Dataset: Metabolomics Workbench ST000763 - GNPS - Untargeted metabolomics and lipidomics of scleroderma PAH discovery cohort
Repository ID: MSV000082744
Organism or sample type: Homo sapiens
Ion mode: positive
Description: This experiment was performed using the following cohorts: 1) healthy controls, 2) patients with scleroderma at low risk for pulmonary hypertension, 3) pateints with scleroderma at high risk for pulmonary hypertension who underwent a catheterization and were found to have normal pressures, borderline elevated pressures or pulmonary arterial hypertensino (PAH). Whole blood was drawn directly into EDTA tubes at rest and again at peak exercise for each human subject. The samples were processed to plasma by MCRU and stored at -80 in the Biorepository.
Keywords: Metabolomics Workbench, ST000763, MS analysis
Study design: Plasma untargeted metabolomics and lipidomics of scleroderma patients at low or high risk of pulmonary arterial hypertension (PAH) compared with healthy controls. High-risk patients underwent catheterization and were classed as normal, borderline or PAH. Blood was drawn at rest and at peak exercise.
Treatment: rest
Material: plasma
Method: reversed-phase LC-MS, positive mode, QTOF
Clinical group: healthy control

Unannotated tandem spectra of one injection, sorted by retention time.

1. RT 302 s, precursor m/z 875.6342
<184.068, 3>
<184.081, 2>
<279.978, 4>
<413.268, 100>
<675.554, 18>
<697.532, 23>
<698.532, 4>
<699.543, 8>
<771.425, 10>
<774.518, 21>
<815.470, 2>
<817.561, 2>
<817.585, 22>

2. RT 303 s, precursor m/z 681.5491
<468.475, 3>
<474.471, 2>
<492.472, 1>
<498.486, 17>
<509.191, 4>
<565.241, 3>
<608.463, 1>
<616.167, 1>
<621.311, 12>
<622.478, 33>
<639.329, 2>
<664.454, 1>
<679.400, 1>
<681.552, 100>

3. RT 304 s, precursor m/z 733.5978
<184.073, 29>
<657.536, 1>
<675.542, 100>
<733.594, 17>

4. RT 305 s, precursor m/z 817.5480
<163.111, 7>
<219.174, 10>
<470.227, 4>
<503.294, 2>
<576.270, 21>
<632.330, 35>
<688.395, 69>
<697.521, 4>
<713.490, 6>
<744.457, 18>
<757.536, 3>
<759.562, 2>
<800.520, 5>
<817.547, 100>

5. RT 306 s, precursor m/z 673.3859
<184.077, 73>
<493.477, 36>
<555.177, 25>
<613.422, 40>
<614.174, 13>
<615.181, 27>
<615.196, 100>
<616.178, 27>
<673.379, 98>

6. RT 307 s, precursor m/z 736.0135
<184.076, 17>
<413.280, 12>
<617.174, 32>
<618.158, 26>
<618.187, 47>
<638.149, 11>
<638.457, 30>
<654.413, 13>
<678.505, 100>
<697.526, 29>
<697.547, 16>
<698.537, 12>
<706.015, 30>
<736.022, 70>

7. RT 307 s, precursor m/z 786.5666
<184.073, 65>
<185.074, 3>
<495.451, 3>
<642.417, 13>
<697.520, 3>
<698.523, 4>
<700.513, 3>
<701.486, 70>
<727.473, 5>
<728.524, 100>
<751.520, 9>
<768.587, 7>
<769.514, 12>
<769.552, 6>

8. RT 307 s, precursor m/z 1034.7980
<413.273, 39>
<413.293, 24>
<414.264, 25>
<643.308, 48>
<644.297, 100>
<697.531, 72>
<700.473, 20>
<727.532, 16>
<973.000, 14>
<975.315, 19>
<1003.852, 14>
<1003.971, 19>
<1017.623, 14>
<1034.796, 35>

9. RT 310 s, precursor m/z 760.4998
<59.063, 1>
<184.073, 30>
<185.076, 3>
<308.297, 1>
<309.297, 1>
<641.419, 2>
<700.491, 12>
<701.560, 8>
<702.562, 100>
<723.539, 1>
<742.545, 1>
<743.543, 3>
<760.503, 29>

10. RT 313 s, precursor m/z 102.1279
<53.006, 1>
<57.073, 1>
<58.067, 4>
<60.048, 44>
<60.084, 28>
<61.069, 1>
<72.083, 1>
<74.099, 2>
<84.083, 1>
<102.129, 100>

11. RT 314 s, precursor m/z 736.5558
<184.072, 22>
<540.474, 1>
<595.467, 6>
<617.183, 2>
<618.155, 3>
<618.184, 5>
<677.471, 3>
<678.506, 100>
<678.613, 2>
<736.549, 29>

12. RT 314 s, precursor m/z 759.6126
<184.073, 25>
<683.544, 1>
<701.559, 100>
<759.602, 20>

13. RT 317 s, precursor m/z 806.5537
<184.073, 17>
<550.349, 2>
<660.459, 2>
<661.466, 37>
<662.471, 1>
<665.472, 2>
<690.468, 1>
<706.462, 2>
<723.530, 1>
<724.541, 7>
<747.487, 1>
<748.545, 3>
<760.551, 3>
<806.554, 100>

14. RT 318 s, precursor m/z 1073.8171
<540.470, 3>
<643.322, 3>
<643.358, 2>
<664.452, 5>
<664.478, 6>
<665.475, 3>
<699.536, 4>
<723.541, 100>
<724.533, 3>
<724.552, 4>
<725.537, 2>
<726.501, 2>
<727.508, 3>
<1073.804, 86>

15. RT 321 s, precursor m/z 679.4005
<59.063, 50>
<184.074, 100>
<185.079, 32>
<186.080, 15>
<618.176, 12>
<619.184, 45>
<621.335, 22>
<621.363, 11>

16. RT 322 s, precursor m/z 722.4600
<101.107, 2>
<102.130, 11>
<184.073, 14>
<185.078, 2>
<607.574, 2>
<616.174, 2>
<617.176, 23>
<618.184, 2>
<621.331, 2>
<621.363, 3>
<623.350, 2>
<662.192, 3>
<711.524, 3>
<722.456, 100>

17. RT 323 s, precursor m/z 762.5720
<184.073, 16>
<689.548, 1>
<704.522, 100>
<711.543, 1>
<723.538, 3>
<762.575, 41>

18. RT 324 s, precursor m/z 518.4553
<88.112, 41>
<364.173, 1>
<431.357, 6>
<483.372, 3>
<518.458, 100>

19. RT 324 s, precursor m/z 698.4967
<119.085, 9>
<515.479, 2>
<521.123, 2>
<594.145, 2>
<594.175, 5>
<638.161, 37>
<639.453, 7>
<639.508, 1>
<653.435, 15>
<653.465, 8>
<656.172, 8>
<681.341, 2>
<689.535, 3>
<698.500, 100>

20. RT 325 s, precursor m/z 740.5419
<88.114, 6>
<184.072, 10>
<185.077, 4>
<309.278, 2>
<350.333, 8>
<599.483, 1>
<652.427, 2>
<652.454, 2>
<681.446, 1>
<711.534, 21>
<711.572, 2>
<723.530, 5>
<726.502, 2>
<740.537, 100>

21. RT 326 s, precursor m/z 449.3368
<59.063, 43>
<85.103, 1>
<150.023, 1>
<165.085, 1>
<350.335, 1>
<366.174, 1>
<407.378, 1>
<431.385, 13>
<449.340, 100>

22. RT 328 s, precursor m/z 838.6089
<184.072, 11>
<694.457, 1>
<753.524, 6>
<754.548, 1>
<755.549, 1>
<780.554, 100>
<838.608, 23>

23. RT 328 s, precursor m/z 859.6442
<301.142, 2>
<413.267, 100>
<469.366, 19>
<594.458, 1>
<599.506, 1>
<623.495, 2>
<717.455, 2>
<718.453, 1>
<776.506, 1>
<777.523, 7>

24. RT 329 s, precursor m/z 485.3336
<59.064, 100>
<467.339, 57>
<467.356, 43>

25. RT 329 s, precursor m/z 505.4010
<59.064, 43>
<115.085, 2>
<117.042, 3>
<219.178, 8>
<475.735, 2>
<505.394, 100>

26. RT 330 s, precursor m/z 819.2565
<180.106, 3>
<184.072, 24>
<219.179, 9>
<220.176, 3>
<730.534, 24>
<731.536, 40>
<732.538, 100>
<737.562, 5>
<746.470, 5>
<752.502, 7>
<753.540, 5>
<776.484, 4>
<802.522, 14>
<819.258, 18>

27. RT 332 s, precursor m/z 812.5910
<184.073, 14>
<626.531, 1>
<627.531, 6>
<752.522, 5>
<754.537, 100>
<812.593, 24>

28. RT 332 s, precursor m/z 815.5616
<184.073, 8>
<219.176, 14>
<233.188, 6>
<626.526, 17>
<632.474, 5>
<730.558, 3>
<732.533, 3>
<752.540, 5>
<756.476, 3>
<756.546, 4>
<757.552, 12>
<798.539, 6>
<802.551, 4>
<815.551, 100>

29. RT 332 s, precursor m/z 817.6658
<184.073, 11>
<219.174, 3>
<730.538, 100>
<800.524, 3>

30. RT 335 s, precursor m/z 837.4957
<184.074, 2>
<490.291, 2>
<547.468, 2>
<569.460, 4>
<652.534, 6>
<693.430, 2>
<693.454, 2>
<750.136, 2>
<750.558, 3>
<752.515, 38>
<779.527, 2>
<779.549, 6>
<793.526, 3>
<837.501, 100>

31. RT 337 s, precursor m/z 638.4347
<88.114, 24>
<193.039, 1>
<215.141, 1>
<223.052, 1>
<271.209, 3>
<279.112, 2>
<297.133, 1>
<335.177, 3>
<397.067, 1>
<453.121, 5>
<509.182, 17>
<565.249, 14>
<621.311, 74>
<638.431, 100>

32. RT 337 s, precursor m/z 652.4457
<60.090, 1>
<89.062, 1>
<101.104, 1>
<101.110, 2>
<102.128, 28>
<317.287, 1>
<413.277, 1>
<439.212, 1>
<551.332, 6>
<635.361, 8>
<635.386, 9>
<652.451, 100>

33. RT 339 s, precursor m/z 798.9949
<184.074, 100>
<391.279, 100>
<528.302, 8>
<613.532, 18>
<778.525, 41>
<779.545, 41>
<780.538, 76>
<780.578, 51>
<781.560, 41>

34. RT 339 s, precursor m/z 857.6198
<74.098, 2>
<184.071, 15>
<185.077, 1>
<502.324, 1>
<577.522, 1>
<603.254, 1>
<674.543, 3>
<756.554, 100>
<757.553, 11>
<798.511, 1>
<813.519, 2>

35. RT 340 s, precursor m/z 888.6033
<184.073, 10>
<611.541, 8>
<628.530, 1>
<756.553, 2>
<757.569, 1>
<803.544, 3>
<806.512, 6>
<830.568, 100>
<871.568, 2>
<888.608, 36>

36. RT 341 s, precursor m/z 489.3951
<131.084, 4>
<137.098, 3>
<149.097, 4>
<165.090, 6>
<177.092, 12>
<191.142, 3>
<303.227, 2>
<347.295, 2>
<359.299, 2>
<373.319, 3>
<383.361, 2>
<401.374, 7>
<429.375, 69>
<489.394, 100>

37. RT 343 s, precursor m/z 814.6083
<184.074, 13>
<631.471, 2>
<755.460, 2>
<756.554, 100>
<814.604, 22>

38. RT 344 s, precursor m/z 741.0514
<146.982, 3>
<184.074, 40>
<542.492, 17>
<573.483, 3>
<595.474, 10>
<666.485, 27>
<667.478, 2>
<682.458, 15>
<703.577, 61>
<704.575, 5>
<719.460, 11>
<725.558, 100>
<726.560, 7>
<741.052, 18>

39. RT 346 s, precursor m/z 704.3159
<86.098, 3>
<125.000, 7>
<166.062, 1>
<184.073, 100>
<185.076, 40>
<686.567, 12>
<702.329, 6>

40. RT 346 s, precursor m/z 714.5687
<184.073, 40>
<502.499, 2>
<542.491, 21>
<543.502, 2>
<573.493, 12>
<666.482, 41>
<667.480, 3>
<667.503, 2>
<685.531, 2>
<703.575, 100>
<704.574, 11>

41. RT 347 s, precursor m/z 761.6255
<184.074, 25>
<703.575, 100>
<761.623, 20>

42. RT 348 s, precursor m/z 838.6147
<184.074, 11>
<780.555, 100>
<838.606, 19>

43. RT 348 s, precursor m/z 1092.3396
<184.074, 10>
<666.487, 18>
<703.573, 96>
<704.583, 14>
<725.556, 100>
<725.616, 6>
<726.575, 18>
<756.511, 3>
<756.540, 2>
<756.557, 7>
<778.512, 4>
<778.530, 3>
<778.549, 6>
<1092.329, 44>

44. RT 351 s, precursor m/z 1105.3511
<184.073, 14>
<666.481, 14>
<703.572, 100>
<704.568, 9>
<725.561, 68>
<726.555, 17>
<767.556, 4>
<782.565, 7>
<782.592, 8>
<783.569, 12>
<804.515, 5>
<804.564, 17>
<806.574, 21>
<1105.339, 35>

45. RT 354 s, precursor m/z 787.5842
<184.073, 45>
<185.077, 6>
<186.077, 3>
<187.082, 2>
<599.492, 3>
<646.487, 3>
<728.443, 3>
<728.485, 1>
<729.589, 100>
<731.533, 1>
<769.562, 1>
<770.505, 1>
<770.557, 1>

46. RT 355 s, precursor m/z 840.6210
<184.073, 11>
<782.569, 100>
<840.620, 25>

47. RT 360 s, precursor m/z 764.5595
<184.073, 16>
<337.274, 2>
<339.290, 1>
<579.533, 2>
<623.503, 40>
<706.534, 1>
<706.559, 1>
<706.596, 1>
<764.552, 100>

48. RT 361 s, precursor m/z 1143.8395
<668.493, 9>
<727.578, 59>
<728.575, 16>
<751.573, 6>
<754.520, 9>
<754.559, 8>
<755.550, 7>
<806.574, 11>
<807.561, 7>
<828.556, 17>
<829.541, 13>
<1126.692, 7>
<1126.731, 8>
<1143.839, 100>

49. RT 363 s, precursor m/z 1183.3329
<184.073, 9>
<645.489, 4>
<717.586, 6>
<718.598, 5>
<732.554, 26>
<754.534, 30>
<755.535, 8>
<769.487, 5>
<806.571, 64>
<807.561, 7>
<808.580, 4>
<828.553, 100>
<829.548, 11>
<1183.330, 41>

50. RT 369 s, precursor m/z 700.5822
<236.239, 5>
<252.269, 6>
<256.269, 2>
<264.269, 46>
<282.277, 4>
<490.501, 3>
<502.500, 12>
<504.513, 3>
<520.506, 57>
<538.524, 7>
<682.560, 100>
<700.572, 43>

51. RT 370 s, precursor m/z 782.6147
<86.098, 4>
<125.000, 10>
<166.063, 2>
<184.073, 100>
<184.961, 3>
<478.330, 2>
<496.340, 6>
<526.329, 3>
<780.074, 12>

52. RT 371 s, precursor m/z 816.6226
<184.073, 14>
<631.556, 2>
<758.568, 100>
<816.616, 25>

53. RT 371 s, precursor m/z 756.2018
<125.004, 5>
<184.074, 100>
<185.076, 8>
<186.074, 5>
<575.522, 4>

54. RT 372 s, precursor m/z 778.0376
<184.074, 2>
<478.328, 10>
<479.337, 4>
<502.332, 12>
<503.330, 5>
<575.503, 6>
<576.502, 2>
<623.501, 2>
<637.928, 1>
<649.922, 6>
<665.272, 1>
<738.439, 2>
<758.571, 1>
<778.043, 100>

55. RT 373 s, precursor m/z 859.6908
<184.074, 48>
<185.076, 5>
<758.569, 100>
<759.572, 16>

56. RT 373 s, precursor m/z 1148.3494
<184.074, 6>
<597.482, 4>
<721.482, 9>
<758.568, 76>
<759.576, 9>
<780.550, 100>
<781.550, 13>
<1148.338, 23>

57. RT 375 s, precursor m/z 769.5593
<125.000, 1>
<184.073, 47>
<185.076, 4>
<502.331, 2>
<575.502, 3>
<580.525, 2>
<597.480, 11>
<600.505, 4>
<721.474, 15>
<758.568, 100>
<759.573, 12>
<760.568, 2>
<761.577, 2>
<762.575, 1>

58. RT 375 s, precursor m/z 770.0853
<184.073, 100>
<185.077, 4>
<502.329, 3>
<575.502, 4>
<576.509, 4>
<597.484, 15>
<598.491, 7>
<721.473, 16>
<722.482, 12>
<758.568, 85>
<759.572, 86>
<760.574, 4>

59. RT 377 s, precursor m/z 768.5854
<184.074, 15>
<327.290, 1>
<563.505, 1>
<579.535, 58>
<581.539, 1>
<583.546, 1>
<585.488, 3>
<599.505, 1>
<627.530, 1>
<709.477, 4>
<751.548, 4>
<768.582, 100>

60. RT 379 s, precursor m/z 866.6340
<184.073, 10>
<605.550, 4>
<606.551, 20>
<808.583, 100>
<866.627, 33>

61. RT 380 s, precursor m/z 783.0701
<125.000, 3>
<184.074, 100>
<185.077, 7>
<597.488, 1>
<624.517, 1>
<758.568, 6>
<759.570, 4>
<780.551, 7>
<781.068, 2>
<781.552, 7>
<783.067, 3>

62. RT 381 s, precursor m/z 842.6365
<184.074, 12>
<784.584, 100>
<842.632, 24>

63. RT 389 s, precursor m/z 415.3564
<151.076, 57>
<161.094, 3>
<162.946, 3>
<163.116, 3>
<165.088, 4>
<177.092, 23>
<191.108, 15>
<205.121, 13>
<219.140, 2>
<236.237, 4>
<376.280, 14>
<385.285, 25>
<387.330, 11>
<415.360, 100>

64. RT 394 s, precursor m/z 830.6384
<184.073, 33>
<185.082, 1>
<219.175, 8>
<220.179, 2>
<647.452, 3>
<647.494, 10>
<742.578, 5>
<743.571, 15>
<757.488, 6>
<771.444, 3>
<771.494, 14>
<772.584, 100>
<812.689, 1>
<813.555, 11>

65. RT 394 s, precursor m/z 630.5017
<67.056, 5>
<81.071, 8>
<145.107, 6>
<153.127, 5>
<161.136, 6>
<175.152, 12>
<241.204, 5>
<259.201, 16>
<333.244, 40>
<335.262, 18>
<337.276, 100>
<595.475, 49>
<613.452, 11>
<613.486, 83>

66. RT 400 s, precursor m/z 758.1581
<125.001, 3>
<184.074, 100>
<185.077, 5>

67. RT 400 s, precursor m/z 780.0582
<184.074, 67>
<478.330, 7>
<504.342, 9>
<505.346, 4>
<526.324, 5>
<577.513, 6>
<578.524, 4>
<596.548, 4>
<639.531, 11>
<720.532, 8>
<739.455, 4>
<760.581, 11>
<778.104, 4>
<780.062, 100>

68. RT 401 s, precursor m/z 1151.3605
<184.073, 12>
<599.493, 8>
<723.490, 11>
<733.624, 8>
<755.595, 8>
<760.584, 87>
<761.554, 6>
<761.586, 20>
<770.587, 9>
<782.565, 100>
<783.577, 14>
<794.611, 8>
<808.578, 7>
<1151.362, 65>

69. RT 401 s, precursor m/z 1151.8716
<184.074, 20>
<757.577, 8>
<760.588, 88>
<761.588, 65>
<770.593, 10>
<771.613, 12>
<782.558, 76>
<783.569, 50>
<784.566, 15>
<786.584, 8>
<792.594, 12>
<795.587, 7>
<808.572, 7>
<1151.856, 100>

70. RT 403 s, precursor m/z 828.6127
<184.073, 15>
<758.568, 1>
<769.514, 1>
<770.604, 14>
<828.612, 100>

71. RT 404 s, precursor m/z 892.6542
<184.073, 9>
<526.329, 1>
<627.524, 2>
<750.504, 2>
<751.527, 2>
<761.587, 1>
<794.672, 2>
<808.582, 1>
<810.560, 2>
<810.591, 7>
<832.580, 3>
<834.597, 100>
<836.601, 1>
<892.657, 20>

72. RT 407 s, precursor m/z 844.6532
<184.073, 13>
<786.599, 100>
<844.641, 31>

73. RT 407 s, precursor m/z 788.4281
<86.098, 2>
<125.000, 6>
<184.073, 100>
<185.076, 49>
<186.077, 24>
<525.372, 2>
<786.085, 10>

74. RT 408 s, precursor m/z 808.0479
<86.098, 1>
<125.000, 1>
<146.979, 3>
<184.072, 51>
<185.075, 7>
<186.075, 2>
<603.536, 8>
<625.516, 26>
<749.513, 37>
<786.599, 67>
<787.599, 100>
<788.603, 56>

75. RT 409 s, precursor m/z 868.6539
<184.075, 11>
<502.331, 1>
<584.293, 1>
<683.594, 1>
<810.601, 100>
<812.609, 2>
<868.649, 21>

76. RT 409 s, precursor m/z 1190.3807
<184.073, 5>
<625.519, 3>
<749.503, 7>
<774.597, 2>
<786.600, 76>
<787.609, 8>
<808.581, 100>
<809.583, 13>
<1190.382, 27>

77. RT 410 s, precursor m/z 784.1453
<184.074, 100>
<185.076, 7>
<782.565, 3>

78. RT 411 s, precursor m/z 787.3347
<86.099, 3>
<125.001, 7>
<184.074, 100>
<185.076, 34>
<524.369, 2>
<525.374, 3>
<785.089, 11>

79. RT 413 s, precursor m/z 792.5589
<184.073, 18>
<341.306, 2>
<603.537, 3>
<607.564, 34>
<609.530, 2>
<651.532, 100>
<733.516, 8>
<734.564, 2>
<749.505, 3>
<775.592, 1>
<786.603, 2>
<787.603, 3>

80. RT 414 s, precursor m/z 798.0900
<125.000, 4>
<184.073, 100>
<185.077, 11>
<186.078, 3>
<608.565, 14>
<609.568, 4>
<614.522, 3>
<625.511, 6>
<626.527, 3>
<749.514, 8>
<750.502, 5>
<786.598, 59>
<787.601, 52>
<798.080, 22>

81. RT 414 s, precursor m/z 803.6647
<184.073, 27>
<185.075, 1>
<413.265, 3>
<720.590, 1>
<743.574, 2>
<744.584, 3>
<745.587, 37>
<785.655, 1>
<786.598, 1>
<796.570, 1>
<797.590, 1>
<798.581, 1>
<801.086, 1>
<803.656, 100>

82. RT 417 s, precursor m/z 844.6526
<184.073, 12>
<784.503, 1>
<786.599, 100>

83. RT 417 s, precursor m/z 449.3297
<59.064, 100>
<84.081, 2>
<140.076, 4>
<141.088, 5>
<167.107, 1>
<210.158, 1>
<265.123, 4>
<319.181, 2>
<322.193, 6>
<348.179, 2>
<366.167, 8>
<406.370, 12>
<407.379, 38>
<419.316, 4>

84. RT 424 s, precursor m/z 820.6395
<184.074, 40>
<762.599, 100>
<818.000, 1>

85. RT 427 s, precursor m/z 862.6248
<184.073, 12>
<185.075, 1>
<679.558, 1>
<762.600, 14>
<763.589, 1>
<763.614, 1>
<802.550, 1>
<803.556, 1>
<859.889, 1>
<862.627, 100>

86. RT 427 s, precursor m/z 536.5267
<252.266, 2>
<253.272, 1>
<253.296, 1>
<254.265, 1>
<264.268, 18>
<265.272, 32>
<266.276, 16>
<282.281, 2>
<283.283, 5>
<284.284, 1>
<506.514, 2>
<516.523, 1>
<518.523, 10>
<536.532, 100>

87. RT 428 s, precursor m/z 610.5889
<59.064, 15>
<264.275, 1>
<312.264, 3>
<313.268, 2>
<337.268, 2>
<338.283, 4>
<339.277, 2>
<534.515, 1>
<534.530, 2>
<552.530, 3>
<575.497, 11>
<575.532, 1>
<593.508, 8>
<610.589, 100>

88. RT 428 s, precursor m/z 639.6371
<88.114, 36>
<252.269, 1>
<264.270, 4>
<264.303, 1>
<282.286, 5>
<284.275, 1>
<516.519, 3>
<534.525, 18>
<552.534, 3>
<566.255, 2>
<621.591, 3>
<622.315, 8>
<622.412, 1>
<639.638, 100>

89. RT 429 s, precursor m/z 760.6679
<86.098, 1>
<125.001, 3>
<184.074, 100>
<185.077, 26>
<742.628, 8>
<758.212, 4>

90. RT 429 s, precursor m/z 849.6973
<184.074, 26>
<185.078, 3>
<762.597, 100>
<790.570, 2>
<790.627, 2>
<791.626, 18>

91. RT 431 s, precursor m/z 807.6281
<184.074, 1>
<504.346, 1>
<579.534, 5>
<624.567, 13>
<720.551, 3>
<748.561, 20>
<807.633, 100>
